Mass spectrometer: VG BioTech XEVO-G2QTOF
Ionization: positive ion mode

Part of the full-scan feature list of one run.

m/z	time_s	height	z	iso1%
130.966	192	4.8e2	-	-
641.174	192	5.2e2	-	-
484.201	192	4.2e2	1	27
709.191	192	8.3e2	-	-
127.075	192	4.0e2	-	-
594.268	192	3.5e2	-	-
594.251	193	6.0e2	1	29
440.152	193	4.1e2	-	-
171.991	193	3.4e2	-	-
229.154	193	4.3e2	-	-
422.135	193	3.4e2	-	-
111.019	193	3.8e2	-	-
641.165	193	5.4e2	-	-
356.119	193	4.5e2	-	-
356.091	193	3.9e2	-	-
169.976	194	3.4e2	-	-
128.950	194	3.4e2	-	-
110.019	194	4.8e2	-	-
210.149	194	6.7e2	-	-
130.965	194	3.5e2	-	-
127.072	195	3.3e2	-	-
225.149	195	8.3e2	-	-
421.188	195	5.0e2	-	-
295.097	195	3.7e2	1	29
517.133	195	4.5e2	-	-
259.083	196	3.7e2	-	-
710.204	196	3.8e2	-	-
456.068	196	7.1e2	-	-
295.094	196	3.7e2	-	-
111.019	196	3.7e2	-	-
709.189	196	6.8e2	-	-
295.108	196	5.7e2	-	-
478.656	197	5.7e2	1	28
472.232	197	4.6e2	-	-
145.048	197	3.5e2	-	-
356.105	197	3.8e2	-	-
479.149	197	3.3e2	-	-
295.105	197	3.8e2	-	-
325.136	197	7.4e2	-	-
423.179	197	6.4e2	-	-
441.121	198	6.5e2	-	-
472.239	198	4.5e2	-	-
164.039	198	3.9e2	-	-
472.249	198	4.6e2	-	-
423.166	198	4.6e2	-	-
110.023	198	4.6e2	-	-
169.976	198	4.0e2	-	-
182.079	199	4.5e2	-	-
130.964	199	4.8e2	-	-
596.168	199	3.3e2	-	-
131.046	199	4.3e2	-	-
709.177	199	3.6e2	-	-
130.966	200	5.7e2	-	-
225.072	200	4.6e2	-	-
707.192	200	4.3e2	-	-
291.172	200	7.3e2	1	21
128.951	200	4.0e2	-	-
131.049	200	3.4e2	-	-
225.077	200	5.6e2	-	-
196.065	200	4.0e2	-	-
110.019	200	4.0e2	-	-
709.200	200	5.5e2	1	41
478.140	201	3.5e2	1	31
178.057	201	5.9e2	-	-
182.982	201	3.6e2	-	-
256.153	201	7.9e2	-	-
534.194	201	3.8e2	-	-
707.196	201	4.2e2	-	-
578.249	201	3.4e2	-	-
395.068	201	5.4e2	-	-
225.081	201	4.1e2	-	-
175.150	202	5.5e2	-	-
450.037	202	3.7e2	-	-
173.131	202	4.3e2	-	-
212.165	202	7.3e2	-	-
354.098	202	4.8e2	-	-
175.147	202	5.9e2	-	-
560.106	203	5.0e2	2	45
372.131	203	3.9e2	-	-
709.201	203	7.0e2	-	-
551.122	203	6.9e2	-	-
763.106	203	5.2e2	-	-
191.140	203	5.1e2	-	-
736.152	203	3.8e2	1	52
470.153	203	9.5e2	1	30
371.113	203	3.4e2	-	-
145.031	203	5.8e2	-	-
707.178	203	4.9e2	-	-
761.111	203	4.4e2	-	-
409.019	203	4.0e2	-	-
175.060	203	8.0e2	-	-
709.191	203	7.7e2	1	29
559.614	203	7.6e2	-	-
731.170	203	3.7e2	-	-
145.028	203	7.3e2	-	-
1115.201	203	4.0e2	-	-
374.077	203	3.8e2	-	-
177.057	203	3.7e2	-	-
139.038	204	7.0e2	-	-
392.045	204	6.4e2	-	-
1116.201	204	5.8e2	-	-
1117.224	204	3.3e2	-	-
707.167	204	3.9e2	-	-
147.065	204	3.8e2	-	-
111.043	204	4.4e2	-	-
1114.197	204	4.2e2	-	-
375.072	204	3.3e2	-	-
400.170	204	8.6e2	-	-
394.061	204	8.0e2	-	-
129.054	204	5.6e2	1	13
357.103	204	4.4e2	-	-
1116.223	204	4.2e2	-	-
760.092	204	9.5e2	-	-
1115.186	204	4.9e2	-	-
227.164	204	3.4e2	-	-
399.146	204	3.6e2	-	-
395.056	204	4.4e2	-	-
371.115	204	3.6e2	-	-
165.048	205	5.5e2	-	-
1117.206	205	5.2e2	-	-
110.017	205	3.6e2	-	-
392.050	205	4.6e2	-	-
763.116	205	5.1e2	-	-
707.194	205	5.1e2	-	-
180.039	205	6.7e2	-	-
760.109	205	4.0e2	-	-
288.015	205	3.9e2	-	-
165.041	206	3.7e2	-	-
158.956	206	3.7e2	-	-
341.130	206	7.5e2	-	-
393.043	206	5.5e2	-	-
207.061	206	4.1e2	-	-
158.962	206	7.1e2	-	-
195.065	207	5.4e2	-	-
175.076	207	5.3e2	-	-
449.047	207	6.4e2	-	-
151.075	207	3.6e2	-	-
515.119	207	3.4e2	-	-
387.212	207	7.6e2	-	-
151.148	207	5.0e2	-	-
113.061	207	3.7e2	-	-
353.082	207	3.3e2	-	-
195.072	208	3.4e2	-	-
388.218	208	3.7e2	-	-
226.153	208	3.6e2	-	-
158.964	208	7.2e2	-	-
147.120	208	5.6e2	-	-
426.163	208	5.1e2	-	-
226.144	208	3.9e2	-	-
611.166	208	3.3e2	-	-
140.107	208	6.8e2	-	-
110.020	208	4.8e2	-	-
113.059	208	4.3e2	-	-
111.018	208	4.0e2	-	-
369.188	208	3.9e2	-	-
175.148	208	3.5e2	-	-
440.118	208	5.6e2	-	-
119.086	208	4.1e2	-	-
165.127	208	7.6e2	-	-
535.145	208	4.6e2	-	-
151.077	208	3.9e2	-	-
121.101	208	3.6e2	-	-
179.143	208	7.0e2	1	16
123.080	208	5.5e2	-	-
209.154	209	8.1e2	-	-
95.085	209	6.8e2	-	-
111.021	209	4.3e2	-	-
325.072	209	8.2e2	1	31
147.116	209	7.5e2	-	-
177.053	209	6.0e2	-	-
709.204	209	4.3e2	-	-
150.100	209	3.7e2	-	-
432.253	209	5.0e2	-	-
123.076	209	4.0e2	-	-
432.271	209	3.7e2	-	-
191.149	209	4.0e2	-	-
123.083	209	4.2e2	-	-
369.196	209	4.2e2	-	-
400.220	209	3.5e2	-	-
421.149	209	6.0e2	-	-
400.213	210	3.6e2	-	-
595.174	210	6.3e2	1	22
432.267	210	4.6e2	-	-
325.079	210	3.5e2	-	-
459.213	210	6.8e2	2	42
709.185	210	4.0e2	-	-
165.056	210	3.5e2	-	-
179.033	210	3.3e2	-	-
355.104	210	7.2e2	-	-
595.151	210	3.9e2	-	-
161.129	210	4.9e2	-	-
595.165	210	4.8e2	-	-
377.054	210	4.7e2	-	-
130.964	210	3.6e2	-	-
369.189	210	3.4e2	-	-
355.111	210	4.2e2	-	-
197.119	211	7.1e2	-	-
165.051	211	4.3e2	-	-
355.095	211	3.7e2	-	-
425.156	211	4.3e2	-	-
111.020	211	4.0e2	-	-
110.019	211	4.1e2	-	-
709.202	211	3.9e2	-	-
371.148	212	5.8e2	-	-
359.166	212	6.9e2	-	-
110.019	213	4.7e2	-	-
130.966	213	4.3e2	-	-
175.148	214	8.6e2	-	-
164.043	214	5.1e2	-	-
191.143	214	3.5e2	-	-
173.132	214	4.4e2	-	-
175.145	214	6.6e2	-	-
359.169	214	4.5e2	-	-
345.134	214	4.0e2	-	-
175.147	215	4.8e2	-	-
337.083	215	3.4e2	-	-
337.101	215	3.9e2	-	-
205.088	215	3.5e2	-	-
401.162	216	7.0e2	-	-
319.114	216	3.7e2	-	-
265.109	216	3.5e2	-	-
345.136	216	3.9e2	-	-
665.250	216	4.2e2	-	-
401.152	216	5.4e2	-	-
169.979	217	3.6e2	-	-
240.161	218	5.6e2	-	-
401.162	218	3.9e2	-	-
110.020	218	5.0e2	-	-
355.101	220	4.6e2	-	-
393.075	220	4.6e2	-	-
449.107	220	4.3e2	-	-
666.219	220	3.5e2	-	-
493.593	220	3.4e2	-	-
934.216	220	7.7e2	-	-
373.070	220	5.2e2	-	-
178.057	221	5.6e2	-	-
465.104	221	7.9e2	-	-
111.020	221	5.2e2	-	-
636.245	221	5.6e2	-	-
130.965	221	5.5e2	-	-
625.171	221	4.2e2	1	59
636.258	221	3.4e2	-	-
169.977	221	3.5e2	-	-
387.204	221	4.2e2	-	-
369.113	222	9.3e2	-	-
207.138	222	8.2e2	-	-
355.095	222	3.4e2	-	-
158.003	222	3.3e2	-	-
919.251	222	4.5e2	-	-
225.146	223	3.3e2	-	-
220.156	223	3.7e2	-	-
202.121	223	3.4e2	-	-
235.175	223	3.3e2	-	-
919.236	223	8.1e2	-	-
111.022	223	3.4e2	-	-
526.617	223	4.3e2	-	-
373.065	224	6.2e2	-	-
242.175	224	5.6e2	-	-
186.957	224	3.4e2	-	-
189.127	224	3.5e2	-	-
393.074	224	3.6e2	-	-
207.137	224	6.6e2	-	-
443.220	224	3.9e2	-	-
527.618	224	3.7e2	1	42
506.102	224	3.6e2	-	-
612.168	224	3.5e2	-	-
919.240	225	8.5e2	-	-
373.070	225	7.8e2	-	-
919.270	225	8.1e2	-	-
932.225	225	9.5e2	-	-
365.134	225	4.9e2	-	-
932.254	226	8.0e2	-	-
440.250	226	4.6e2	-	-
295.100	226	6.6e2	-	-
517.139	226	6.2e2	-	-
263.148	226	3.8e2	-	-
197.119	226	3.8e2	-	-
434.144	226	3.6e2	-	-
207.137	227	8.2e2	-	-
226.171	227	7.1e2	-	-
449.115	227	4.1e2	-	-
189.128	227	4.0e2	-	-
137.095	227	7.8e2	-	-
449.107	227	3.4e2	-	-
549.172	227	4.9e2	-	-
226.169	227	7.3e2	-	-
295.105	227	4.2e2	-	-
165.054	227	8.0e2	1	16
611.172	227	5.5e2	-	-
226.164	228	5.1e2	-	-
295.097	228	3.3e2	-	-
359.166	228	5.8e2	-	-
932.247	228	4.7e2	-	-
517.134	229	3.6e2	-	-
918.270	229	3.6e2	-	-
359.171	229	9.6e2	1	32
433.145	229	5.6e2	-	-
651.229	229	4.9e2	-	-
533.259	229	3.3e2	1	29
371.207	229	5.0e2	-	-
932.239	230	4.2e2	-	-
283.056	230	4.7e2	-	-
339.111	230	5.2e2	-	-
447.186	230	4.0e2	-	-
283.062	230	3.7e2	-	-
917.246	230	6.4e2	-	-
283.058	231	4.1e2	-	-
533.265	231	3.4e2	-	-
425.161	231	3.8e2	-	-
484.131	231	3.4e2	-	-
572.273	231	7.5e2	-	-
325.065	231	4.0e2	-	-
365.138	231	4.0e2	-	-
128.950	231	3.8e2	-	-
285.128	232	8.6e2	-	-
226.150	232	5.2e2	-	-
355.106	232	3.4e2	-	-
572.262	232	8.2e2	-	-
517.136	232	7.7e2	-	-
387.203	232	4.6e2	-	-
325.071	232	3.6e2	-	-
650.242	232	5.2e2	-	-
533.197	232	3.5e2	-	-
226.157	232	3.3e2	-	-
651.219	232	4.4e2	-	-
916.270	233	3.3e2	-	-
572.271	233	9.2e2	-	-
365.132	233	3.9e2	-	-
633.230	233	3.9e2	-	-
387.194	233	3.3e2	-	-
533.201	233	3.3e2	-	-
535.162	233	5.1e2	-	-
535.147	233	8.7e2	-	-
189.126	233	5.0e2	-	-
123.080	233	4.9e2	-	-
425.150	233	4.2e2	-	-
633.209	233	3.7e2	-	-
916.257	234	5.5e2	1	57
304.053	234	8.7e2	-	-
130.967	234	4.7e2	-	-
627.176	235	5.1e2	-	-
535.137	235	8.1e2	1	31
343.082	235	7.4e2	1	23
613.150	235	4.3e2	1	52
466.115	235	4.9e2	-	-
624.286	235	3.4e2	-	-
613.164	235	7.2e2	-	-
207.141	235	6.6e2	-	-
632.236	235	3.7e2	-	-
163.038	236	7.8e2	1	16
343.077	236	5.7e2	-	-
449.105	236	5.1e2	-	-
916.253	236	3.3e2	-	-
169.976	236	3.4e2	-	-
466.094	236	4.0e2	-	-
163.133	236	8.0e2	-	-
186.954	236	3.9e2	-	-
627.185	236	3.7e2	-	-
186.958	236	3.5e2	-	-
363.140	237	9.6e2	-	-
371.211	237	7.5e2	1	30
253.145	237	4.3e2	-	-
533.271	237	3.8e2	-	-
192.145	237	6.4e2	-	-
137.096	237	5.5e2	-	-
223.133	237	4.3e2	-	-
476.198	237	3.5e2	-	-
371.205	237	6.4e2	-	-
370.242	237	6.0e2	-	-
169.978	237	4.0e2	-	-
111.022	237	3.8e2	-	-
128.948	238	3.4e2	-	-
612.163	238	5.7e2	-	-
186.955	238	3.3e2	-	-
253.143	238	6.3e2	-	-
227.164	238	3.6e2	-	-
533.255	238	4.4e2	-	-
206.078	238	4.0e2	-	-
167.107	238	3.6e2	-	-
632.209	238	5.7e2	1	49
163.131	238	4.2e2	-	-
611.160	239	6.9e2	-	-
632.219	239	5.5e2	-	-
344.146	239	5.8e2	-	-
489.172	239	3.9e2	-	-
371.212	239	4.6e2	-	-
207.134	239	4.4e2	-	-
128.950	239	4.5e2	-	-
163.039	240	7.3e2	-	-
219.098	240	3.7e2	-	-
344.151	240	6.3e2	-	-
206.081	240	5.9e2	-	-
533.263	240	5.0e2	-	-
836.293	240	4.0e2	1	57
130.966	240	5.4e2	-	-
130.963	240	3.5e2	-	-
836.283	241	4.7e2	-	-
653.242	241	3.6e2	-	-
343.081	241	6.7e2	-	-
171.994	241	3.7e2	-	-
